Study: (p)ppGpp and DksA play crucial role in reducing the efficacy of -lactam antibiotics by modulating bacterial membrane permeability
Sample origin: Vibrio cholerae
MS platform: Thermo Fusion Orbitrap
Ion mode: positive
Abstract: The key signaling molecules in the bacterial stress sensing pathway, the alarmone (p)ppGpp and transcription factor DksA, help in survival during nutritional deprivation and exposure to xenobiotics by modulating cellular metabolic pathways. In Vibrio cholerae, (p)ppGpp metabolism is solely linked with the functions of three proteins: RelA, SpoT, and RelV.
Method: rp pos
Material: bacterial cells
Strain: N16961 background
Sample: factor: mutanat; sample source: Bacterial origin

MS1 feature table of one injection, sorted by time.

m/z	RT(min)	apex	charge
168.0656	1.43	9.4e3	-
295.1181	1.43	6.6e3	-
133.0347	1.43	6.0e3	-
227.1642	1.43	4.7e3	-
129.0659	1.43	4.2e3	-
225.1486	1.43	3.5e3	-
171.0264	1.46	2.2e4	-
124.0524	1.46	1.8e4	-
131.0340	1.46	1.4e4	-
175.1482	1.46	5.6e3	-
153.0339	1.46	5.4e3	-
272.2665	1.46	4.1e3	-
74.0683	1.49	5.2e3	-
139.0390	1.49	4.7e3	-
229.1799	1.49	4.2e3	-
408.0291	1.49	4.1e3	-
220.0816	1.52	3.0e4	1
183.1015	1.52	9.0e3	-
359.3157	1.52	4.6e3	-
211.1329	1.52	4.0e3	-
277.1799	1.55	2.2e4	-
133.1013	1.55	1.2e4	-
165.1638	1.55	5.0e3	-
195.9665	1.55	3.5e3	-
261.0371	1.58	9.5e3	-
126.0550	1.58	6.8e3	-
322.9929	1.58	6.5e3	-
239.1490	1.58	3.8e3	-
207.1592	1.58	3.8e3	-
205.0707	1.61	3.2e4	-
240.1078	1.61	2.4e4	-
217.1798	1.61	1.7e4	-
130.9652	1.61	1.6e4	-
307.0338	1.61	9.7e3	-
129.0183	1.61	7.6e3	-
147.0289	1.61	5.0e3	-
175.0238	1.61	4.5e3	-
151.9746	1.61	4.4e3	-
241.2526	1.61	4.2e3	-
177.9560	1.64	2.1e4	-
187.0601	1.64	1.7e4	-
210.0608	1.64	1.7e4	-
365.0495	1.64	5.2e3	-
217.1071	1.64	5.1e3	-
203.1642	1.64	4.8e3	-
291.9514	1.64	4.6e3	-
194.1621	1.64	3.8e3	-
205.1183	1.67	2.4e4	-
145.1224	1.67	2.4e4	-
381.1018	1.67	1.7e4	-
276.9868	1.67	9.3e3	-
369.3517	1.67	7.1e3	-
236.9982	1.67	5.9e3	-
431.0681	1.67	5.6e3	-
242.2196	1.67	3.4e3	-
320.2876	1.67	2.7e3	-
234.0973	1.70	2.2e4	-
175.0017	1.70	2.2e4	-
245.0769	1.70	1.4e4	-
138.0429	1.70	1.1e4	-
247.1289	1.70	1.0e4	-
298.1147	1.70	6.4e3	-
182.1037	1.70	6.2e3	-
237.1847	1.70	5.9e3	-
224.1143	1.70	5.2e3	-
220.9983	1.70	4.3e3	-
189.0006	1.70	4.2e3	-
144.1101	1.70	2.8e3	-
433.2788	1.73	1.1e4	-
373.0807	1.73	7.2e3	-
300.0613	1.73	6.7e3	-
161.0961	1.73	6.1e3	-
376.2596	1.73	5.5e3	-
147.0139	1.73	4.9e3	-
419.2631	1.73	4.9e3	-
594.1582	1.73	4.1e3	-
129.0542	1.76	8.3e3	-
175.1329	1.76	5.4e3	-
285.2425	1.76	4.5e3	-
143.0339	1.76	4.5e3	-
164.9845	1.76	4.5e3	-
267.2319	1.76	4.2e3	-
191.1795	1.76	4.0e3	-
205.1224	1.76	4.0e3	-
256.1601	1.76	3.6e3	-
275.1350	1.79	2.0e4	-
163.0616	1.79	1.6e4	-
125.0026	1.79	1.1e4	-
227.9383	1.79	8.1e3	-
223.1603	1.79	7.3e3	-
179.1066	1.79	6.0e3	-
589.0446	1.79	5.6e3	-
278.1833	1.79	4.9e3	-
203.1067	1.79	4.0e3	-
115.0503	1.79	3.8e3	-
383.1679	1.79	3.8e3	-
145.0972	1.79	3.1e3	-
180.0880	1.82	2.5e4	-
224.0778	1.82	8.2e3	-
248.9674	1.82	6.7e3	-
449.1217	1.82	6.2e3	-
187.0965	1.82	5.0e3	-
163.0754	1.82	4.3e3	-
251.2007	1.82	4.1e3	-
362.9854	1.82	3.0e3	-
152.0319	1.85	1.9e4	-
299.2945	1.85	8.9e3	-
246.1166	1.85	8.5e3	-
183.1015	1.85	7.8e3	-
344.0912	1.85	7.0e3	-
255.1955	1.85	5.1e3	-
207.2108	1.85	4.6e3	-
430.0884	1.85	4.5e3	-
297.2789	1.85	4.5e3	-
162.0584	1.88	2.7e4	-
290.1347	1.88	1.9e4	-
217.1067	1.88	5.9e3	-
235.1541	1.88	5.0e3	-
113.0234	1.88	4.7e3	-
140.0323	1.88	3.3e3	-
88.0395	1.88	2.9e3	-
159.0652	1.90	5.3e3	-
104.0707	1.90	4.9e3	-
520.1392	1.90	4.4e3	-
302.1721	1.90	4.2e3	-
95.0605	1.90	3.6e3	-
90.0632	1.90	3.4e3	-
215.1280	1.90	2.8e3	-
233.1132	1.93	1.4e4	-
166.0724	1.93	1.0e4	-
163.1482	1.93	6.9e3	-
455.4072	1.93	5.7e3	-
161.9696	1.93	4.8e3	-
100.1122	1.93	4.0e3	-
121.0166	1.93	3.6e3	-
130.9652	1.96	1.6e4	-
391.1088	1.96	1.5e4	-
282.2793	1.96	6.1e3	-
172.1414	1.96	4.1e3	-
272.2301	1.96	3.9e3	-
128.1071	1.96	3.7e3	-
306.2430	1.96	3.3e3	-
285.1912	1.99	7.1e3	-
255.1722	1.99	6.1e3	-
273.1673	1.99	5.4e3	-
194.1621	1.99	4.7e3	-
203.1431	1.99	4.6e3	-
321.3195	1.99	4.1e3	-
105.9349	1.99	3.9e3	-
465.1278	1.99	3.7e3	-
197.1163	1.99	3.7e3	-
117.1024	1.99	3.5e3	-
160.0969	1.99	3.2e3	-
266.0425	2.02	2.3e4	-
299.2581	2.02	1.4e4	-
270.0139	2.02	1.2e4	-
106.9921	2.02	9.5e3	-
161.0122	2.02	6.8e3	-
128.1152	2.02	6.7e3	-
141.0139	2.02	5.2e3	-
139.1393	2.02	4.7e3	-
146.9740	2.02	4.6e3	-
106.0042	2.02	3.9e3	-
144.1101	2.02	3.2e3	-
253.1799	2.02	3.0e3	-
225.1836	2.05	5.4e3	-
170.0812	2.05	5.1e3	-
181.0282	2.05	4.0e3	-
267.2684	2.05	3.8e3	-
301.0586	2.05	3.6e3	-
189.1638	2.05	3.2e3	-
217.2162	2.08	3.2e4	-
200.1758	2.08	1.8e4	-
249.1850	2.08	1.7e4	-
199.2056	2.08	1.5e4	-
556.1379	2.08	1.4e4	-
519.1390	2.08	1.3e4	-
279.5706	2.08	6.6e3	-
193.1208	2.08	5.6e3	-
237.1844	2.08	4.7e3	-
97.0285	2.08	4.3e3	-
179.1794	2.08	3.8e3	-
91.0391	2.11	7.9e3	-
258.2509	2.11	6.1e3	-
107.0009	2.11	3.9e3	-
299.0618	2.14	2.5e4	-
212.0529	2.14	8.1e3	-
255.0811	2.14	7.2e3	-
223.1603	2.14	6.9e3	-
125.1326	2.14	6.7e3	-
190.0710	2.14	5.9e3	-
320.2878	2.14	4.5e3	-
100.1122	2.14	4.1e3	-
229.1435	2.14	3.4e3	-
259.1037	2.17	2.3e4	-
179.0131	2.17	9.6e3	-
261.0275	2.17	8.0e3	-
373.1898	2.17	7.0e3	-
107.0493	2.17	6.8e3	-
325.9932	2.17	6.7e3	-
